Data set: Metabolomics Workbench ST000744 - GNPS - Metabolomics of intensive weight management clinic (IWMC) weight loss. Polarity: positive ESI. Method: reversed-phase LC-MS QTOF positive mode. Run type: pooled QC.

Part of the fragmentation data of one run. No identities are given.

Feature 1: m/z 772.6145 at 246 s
Mz <- c(184.069, 309.180, 341.339, 413.262, 613.491, 631.490, 754.526, 754.550, 755.558, 755.595, 772.604)
int <- c(18, 2, 3, 5, 2, 6, 1, 15, 9, 4, 100)

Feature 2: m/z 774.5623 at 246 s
Mz <- c(184.073, 413.271, 756.549, 774.571)
int <- c(19, 4, 100, 66)

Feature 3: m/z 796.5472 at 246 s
Mz <- c(184.073, 778.536, 796.554)
int <- c(18, 73, 100)

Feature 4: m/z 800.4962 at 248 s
Mz <- c(59.062, 113.134, 149.023, 150.027, 167.033, 184.071, 280.154, 391.287, 392.287, 393.290, 409.309, 409.328, 413.265, 414.285, 740.304, 764.578, 782.569, 782.742, 800.500)
int <- c(3, 1, 4, 3, 2, 14, 1, 13, 25, 15, 1, 2, 2, 2, 2, 1, 100, 1, 96)

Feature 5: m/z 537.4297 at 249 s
Mz <- c(59.062, 282.032, 282.053, 321.243, 337.198, 477.318, 477.352, 479.372, 501.445, 501.469)
int <- c(100, 5, 11, 7, 10, 58, 10, 6, 7, 13)

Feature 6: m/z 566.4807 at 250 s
Mz <- c(88.113, 121.105, 135.114, 147.117, 161.132, 175.146, 205.187, 215.181, 217.193, 229.193, 233.225, 285.237, 295.225, 369.352, 427.301, 479.375, 531.437)
int <- c(5, 1, 4, 2, 1, 2, 2, 1, 2, 1, 2, 4, 1, 100, 1, 1, 2)

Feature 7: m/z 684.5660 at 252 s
Mz <- c(59.063, 89.060, 133.066, 133.084, 169.196, 219.180, 341.345, 355.067, 385.354, 415.239, 521.314, 602.408, 643.267, 643.299, 667.380, 667.531, 684.567)
int <- c(1, 1, 1, 2, 1, 1, 1, 1, 1, 2, 1, 2, 4, 3, 1, 13, 100)

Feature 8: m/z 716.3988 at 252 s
Mz <- c(119.089, 565.288, 614.190, 699.384, 716.390)
int <- c(34, 86, 9, 94, 100)

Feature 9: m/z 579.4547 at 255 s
Mz <- c(301.139, 526.462, 543.478, 544.484, 561.486, 562.494, 579.463)
int <- c(100, 2, 4, 6, 9, 17, 100)

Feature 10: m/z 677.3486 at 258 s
Mz <- c(59.062, 101.111, 184.074, 287.094, 287.169, 337.216, 557.190, 579.530, 615.150, 616.134, 616.170, 617.137, 617.178, 617.354, 617.427, 617.513, 619.402, 677.347)
int <- c(6, 1, 2, 1, 1, 1, 1, 10, 1, 1, 1, 1, 28, 2, 13, 1, 6, 100)

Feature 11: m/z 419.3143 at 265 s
Mz <- c(57.073, 59.061, 71.087, 85.102, 121.030, 127.150, 149.023, 167.033, 231.020, 251.236, 252.244, 254.982, 255.983, 275.164, 293.174, 314.965, 317.185, 341.185, 342.193, 356.914, 378.125, 401.337, 419.318)
int <- c(4, 1, 8, 8, 1, 9, 63, 6, 1, 2, 3, 1, 1, 16, 10, 1, 1, 2, 1, 1, 1, 2, 100)

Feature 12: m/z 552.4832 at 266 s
Mz <- c(59.062, 83.085, 85.101, 88.114, 89.061, 95.089, 117.095, 119.084, 133.087, 135.117, 149.017, 165.086, 165.094, 177.117, 265.164, 283.171, 283.186, 341.346, 356.242, 385.260, 430.370, 445.154, 447.410, 476.227, 476.254, 481.416, 492.250, 494.231, 494.253, 499.452, 517.344, 517.370, 517.405, 517.468, 535.455, 552.489)
int <- c(2, 1, 1, 1, 3, 1, 2, 1, 6, 1, 1, 1, 3, 1, 1, 2, 1, 1, 1, 1, 1, 1, 1, 9, 1, 1, 3, 5, 4, 7, 1, 1, 3, 10, 43, 100)

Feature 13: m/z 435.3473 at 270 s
Mz <- c(125.060, 133.110, 145.104, 148.120, 153.052, 177.164, 178.091, 224.063, 225.108, 229.002, 235.123, 235.161, 249.143, 267.154, 277.176, 280.114, 295.189, 309.209, 323.218, 337.235, 347.251, 351.250, 362.085, 365.256, 365.273, 374.915, 375.333, 377.146, 379.286, 417.157, 417.326, 418.162, 418.244, 435.343)
int <- c(3, 1, 1, 2, 2, 1, 1, 1, 2, 2, 1, 1, 3, 3, 4, 2, 7, 2, 3, 2, 2, 7, 3, 2, 2, 1, 2, 1, 2, 1, 11, 100, 1, 57)

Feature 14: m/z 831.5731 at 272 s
Mz <- c(175.115, 184.062, 184.075, 185.079, 219.175, 231.173, 387.200, 413.267, 413.294, 441.302, 460.140, 516.207, 553.388, 572.269, 572.295, 628.345, 702.354, 702.386, 771.512, 796.534, 831.567)
int <- c(1, 1, 3, 1, 5, 11, 1, 16, 1, 18, 4, 1, 1, 2, 2, 1, 1, 2, 2, 1, 100)

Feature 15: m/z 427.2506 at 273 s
Mz <- c(77.034, 147.114, 164.983, 164.998, 178.999, 180.980, 184.076, 192.980, 194.990, 195.004, 247.066, 261.079, 263.049, 263.066, 366.939, 383.182, 409.370, 410.402, 427.253)
int <- c(1, 2, 9, 1, 20, 1, 2, 3, 1, 1, 13, 3, 1, 1, 2, 4, 1, 5, 100)

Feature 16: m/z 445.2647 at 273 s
Mz <- c(69.070, 157.087, 164.981, 165.095, 167.072, 174.150, 178.992, 179.003, 247.063, 268.270, 301.144, 312.281, 312.294, 427.247, 427.266, 428.388)
int <- c(2, 12, 9, 9, 3, 15, 6, 20, 34, 7, 4, 4, 16, 100, 47, 62)

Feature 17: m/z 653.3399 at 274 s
Mz <- c(189.031, 241.063, 323.177, 375.344, 383.193, 391.112, 447.174, 537.120, 548.478, 593.423, 612.376, 612.422, 621.296, 621.320, 622.300, 622.322, 635.446, 636.441, 636.530, 653.332)
int <- c(2, 2, 5, 4, 3, 3, 11, 2, 2, 2, 2, 1, 2, 5, 4, 1, 5, 2, 8, 100)

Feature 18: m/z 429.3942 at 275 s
Mz <- c(59.063, 67.055, 81.069, 107.088, 109.101, 127.110, 165.089, 166.977, 181.004, 182.975, 248.068, 267.269, 331.146, 393.369, 393.403, 411.344, 411.380, 429.392)
int <- c(2, 7, 2, 1, 48, 9, 2, 2, 4, 1, 1, 7, 1, 41, 2, 2, 100, 35)

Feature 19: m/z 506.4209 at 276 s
Mz <- c(88.112, 147.018, 241.055, 321.021, 321.035, 335.186, 377.092, 433.143, 433.161, 433.180, 489.214, 489.323, 506.417)
int <- c(42, 3, 5, 9, 16, 27, 71, 4, 19, 10, 78, 8, 100)

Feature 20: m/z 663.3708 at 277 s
Mz <- c(59.060, 59.065, 184.077, 185.075, 279.119, 509.184, 603.400, 605.309, 607.397, 621.303, 621.344, 622.287, 643.268, 663.375)
int <- c(1, 2, 9, 6, 1, 3, 3, 7, 3, 5, 2, 2, 11, 100)

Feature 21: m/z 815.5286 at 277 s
Mz <- c(59.062, 184.073, 194.163, 219.173, 334.186, 362.181, 423.264, 552.336, 552.361, 643.287, 643.313, 703.371, 719.292, 755.364, 759.164, 770.501, 798.479)
int <- c(5, 24, 5, 100, 30, 27, 4, 16, 12, 44, 22, 19, 5, 10, 5, 65, 15)

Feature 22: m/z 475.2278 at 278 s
Mz <- c(117.006, 137.036, 147.021, 148.028, 159.017, 165.029, 210.994, 223.039, 229.005, 231.006, 279.107, 306.040, 335.176, 361.096, 362.093, 362.190, 363.111, 363.190, 417.156, 418.164, 419.166, 419.256, 440.380, 475.230)
int <- c(1, 1, 5, 2, 1, 3, 1, 1, 3, 1, 2, 6, 5, 5, 7, 4, 7, 4, 11, 34, 100, 5, 3, 65)

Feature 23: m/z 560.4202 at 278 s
Mz <- c(88.112, 542.458, 560.425)
int <- c(20, 3, 100)

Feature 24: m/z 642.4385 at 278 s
Mz <- c(105.070, 119.086, 223.056, 225.059, 239.232, 273.206, 337.189, 338.190, 385.290, 455.132, 456.134, 457.138, 487.349, 491.347, 505.354, 511.183, 511.212, 512.188, 512.208, 513.192, 513.211, 568.247, 569.246, 569.266, 607.408, 624.318, 625.321, 625.411, 642.439)
int <- c(1, 3, 1, 1, 2, 1, 1, 1, 4, 2, 1, 2, 3, 1, 10, 2, 2, 3, 5, 6, 4, 3, 4, 7, 1, 6, 100, 24, 17)

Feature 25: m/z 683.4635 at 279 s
Mz <- c(223.049, 272.209, 279.112, 280.117, 335.173, 336.181, 337.190, 453.124, 454.127, 455.129, 509.187, 510.191, 511.190, 566.256, 567.251, 621.312, 622.312, 623.316, 624.437, 643.290)
int <- c(2, 1, 1, 2, 1, 3, 1, 1, 3, 3, 3, 9, 16, 7, 17, 3, 19, 100, 1, 3)

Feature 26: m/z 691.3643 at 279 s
Mz <- c(71.062, 184.074, 301.141, 413.266, 413.305, 640.807, 643.299, 691.364)
int <- c(15, 2, 5, 13, 1, 1, 3, 100)

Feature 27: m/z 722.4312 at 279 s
Mz <- c(101.107, 102.128, 335.178, 433.156, 453.124, 509.187, 565.252, 621.310, 722.426)
int <- c(1, 26, 1, 1, 1, 5, 4, 74, 100)

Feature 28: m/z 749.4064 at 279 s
Mz <- c(87.056, 128.118, 129.056, 129.101, 184.073, 621.299, 643.289, 708.237, 719.267, 749.402)
int <- c(17, 2, 2, 76, 10, 9, 50, 13, 2, 100)

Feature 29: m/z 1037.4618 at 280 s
Mz <- c(417.151, 417.175, 509.190, 565.230, 565.258, 565.280, 621.308, 621.352, 645.297, 661.273, 1037.455)
int <- c(4, 8, 4, 7, 3, 8, 100, 4, 2, 6, 36)

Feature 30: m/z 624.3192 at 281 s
Mz <- c(216.146, 223.051, 224.056, 225.057, 241.068, 271.205, 272.209, 273.220, 274.217, 279.117, 280.122, 281.122, 282.122, 323.035, 335.176, 336.185, 337.186, 338.192, 398.074, 400.056, 435.163, 454.130, 455.133, 456.136, 510.195, 511.194, 512.193, 566.251, 567.255, 568.259, 622.341, 624.322)
int <- c(1, 2, 2, 1, 1, 1, 1, 1, 1, 1, 2, 2, 1, 1, 1, 1, 2, 1, 1, 1, 1, 1, 4, 3, 2, 10, 17, 1, 4, 13, 1, 100)

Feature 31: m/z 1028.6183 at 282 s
Mz <- c(335.184, 391.289, 509.183, 565.247, 621.312, 638.334, 638.392, 1028.620)
int <- c(2, 2, 5, 8, 100, 43, 1, 13)

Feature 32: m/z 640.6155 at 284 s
Mz <- c(223.051, 224.054, 225.056, 271.205, 272.208, 273.212, 279.114, 280.117, 281.120, 335.176, 336.180, 337.183, 453.122, 454.125, 455.129, 509.185, 510.188, 511.191, 566.251, 567.254, 621.332, 622.313, 623.316, 624.323)
int <- c(3, 2, 1, 2, 2, 1, 2, 3, 2, 2, 4, 3, 1, 5, 6, 2, 14, 26, 7, 25, 1, 4, 100, 1)

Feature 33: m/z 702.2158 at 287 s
Mz <- c(184.072, 207.032, 223.064, 266.998, 281.052, 297.084, 341.017, 355.069, 371.102, 389.108, 429.089, 445.120, 463.141, 519.125, 519.464, 643.293, 644.297, 651.146, 667.171, 667.195, 685.170, 685.199, 699.973, 702.216)
int <- c(55, 3, 9, 6, 11, 5, 13, 30, 37, 2, 24, 29, 3, 2, 2, 43, 74, 3, 7, 4, 3, 1, 2, 100)

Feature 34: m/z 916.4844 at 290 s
Mz <- c(279.158, 335.178, 509.187, 565.249, 621.312, 638.338)
int <- c(2, 1, 6, 9, 100, 43)

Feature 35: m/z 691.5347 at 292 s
Mz <- c(71.062, 184.073, 301.142, 413.267, 691.540)
int <- c(1, 20, 30, 100, 81)

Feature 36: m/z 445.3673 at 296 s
Mz <- c(83.086, 135.079, 137.060, 139.074, 147.092, 149.095, 151.076, 161.097, 163.148, 165.091, 175.108, 177.088, 189.094, 189.129, 193.082, 193.123, 203.105, 203.136, 204.115, 217.120, 245.184, 263.201, 277.216, 289.288, 307.303, 333.248, 347.283, 361.313, 385.347, 389.308, 399.363, 403.362, 417.376, 427.361, 428.365, 445.372)
int <- c(1, 1, 3, 2, 1, 1, 2, 2, 1, 3, 1, 1, 1, 1, 1, 2, 3, 1, 2, 3, 1, 2, 2, 1, 2, 3, 2, 1, 9, 1, 6, 7, 14, 6, 43, 100)

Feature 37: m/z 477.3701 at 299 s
Mz <- c(59.063, 86.079, 86.098, 87.075, 123.118, 223.063, 335.170, 372.952, 399.354, 403.359, 417.154, 417.180, 442.324, 445.369, 459.429, 477.372)
int <- c(21, 2, 1, 2, 1, 2, 4, 6, 5, 6, 5, 2, 8, 7, 5, 100)

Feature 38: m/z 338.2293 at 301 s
Mz <- c(55.054, 55.063, 59.062, 60.063, 60.072, 60.079, 60.083, 83.082, 88.114, 100.076, 121.097, 123.118, 125.096, 139.113, 149.027, 303.298, 321.316)
int <- c(3, 3, 100, 15, 3, 2, 10, 6, 1, 4, 6, 2, 2, 3, 14, 2, 5)

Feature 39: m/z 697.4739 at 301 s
Mz <- c(146.979, 514.461, 638.453)
int <- c(2, 55, 100)

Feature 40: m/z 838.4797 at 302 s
Mz <- c(165.090, 166.099, 167.094, 184.078, 429.369, 430.385, 431.369, 447.382, 448.402, 515.466, 639.469, 655.492, 697.542, 698.534, 719.460, 778.498, 778.535, 779.433, 779.474, 780.569, 820.574, 820.600, 820.620, 835.786, 838.482)
int <- c(3, 1, 1, 3, 1, 2, 3, 1, 1, 1, 1, 1, 4, 8, 3, 1, 2, 1, 7, 1, 3, 3, 3, 1, 100)
